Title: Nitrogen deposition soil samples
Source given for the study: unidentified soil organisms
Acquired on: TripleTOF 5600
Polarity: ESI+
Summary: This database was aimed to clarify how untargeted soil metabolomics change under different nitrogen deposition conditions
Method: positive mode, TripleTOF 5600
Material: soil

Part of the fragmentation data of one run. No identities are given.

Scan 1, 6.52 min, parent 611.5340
dominant [> 60 %]: 316.225. minor [5–25 %]: 81.071,163.151,189.167,261.225,278.250,281.253,296.260,298.271,316.280.

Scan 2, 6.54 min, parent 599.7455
dominant [> 60 %]: 83.050. major [25–60 %]: 227.088,327.146,399.113,499.670,599.737. minor [5–25 %]: 97.028,302.296,309.143,310.059.

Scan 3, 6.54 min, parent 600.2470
dominant [> 60 %]: 83.049,227.092. major [25–60 %]: 327.138,400.115,600.251. minor [5–25 %]: 55.057,84.052,294.242,349.113,426.121.

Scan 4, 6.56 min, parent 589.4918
dominant [> 60 %]: 294.242. major [25–60 %]: 277.215. minor [5–25 %]: 100.075,135.117,179.148,259.203,279.159,279.173,311.162,311.182.

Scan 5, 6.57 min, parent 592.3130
dominant [> 60 %]: 131.049,209.078. major [25–60 %]: 163.076,179.071,191.061,199.071,293.147,353.134,423.168,455.204.

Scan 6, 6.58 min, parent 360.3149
dominant [> 60 %]: 115.075. major [25–60 %]: 360.315. minor [5–25 %]: 79.062,81.071,297.276,325.240. trace [≤ 5 %]: 81.053,105.070,167.147.

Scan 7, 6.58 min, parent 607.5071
dominant [> 60 %]: 294.242,296.262. major [25–60 %]: 277.223,278.256,311.178,312.263,354.140. minor [5–25 %]: 196.169,295.250,314.277.

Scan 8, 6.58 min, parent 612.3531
dominant [> 60 %]: 163.074,316.228,317.228. major [25–60 %]: 107.054,181.088,343.158. minor [5–25 %]: 318.235,334.212,357.062,595.324.

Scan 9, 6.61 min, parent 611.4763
dominant [> 60 %]: 316.225,318.234. minor [5–25 %]: 245.235,264.249,278.253,280.262,281.267,317.229,356.064. trace [≤ 5 %]: 263.241.

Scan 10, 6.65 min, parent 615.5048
dominant [> 60 %]: 318.240,320.256. minor [5–25 %]: 263.240,317.237,555.317,615.499. trace [≤ 5 %]: 163.077,290.272,317.224,555.351.

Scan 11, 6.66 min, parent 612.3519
dominant [> 60 %]: 163.073,571.287. major [25–60 %]: 133.064,145.061,177.085,316.221,525.284. minor [5–25 %]: 147.079,221.085,334.236.

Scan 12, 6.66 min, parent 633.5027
dominant [> 60 %]: 633.510. major [25–60 %]: 336.251,426.344. minor [5–25 %]: 88.076,242.244,256.265,320.262,335.132,365.227,503.327.
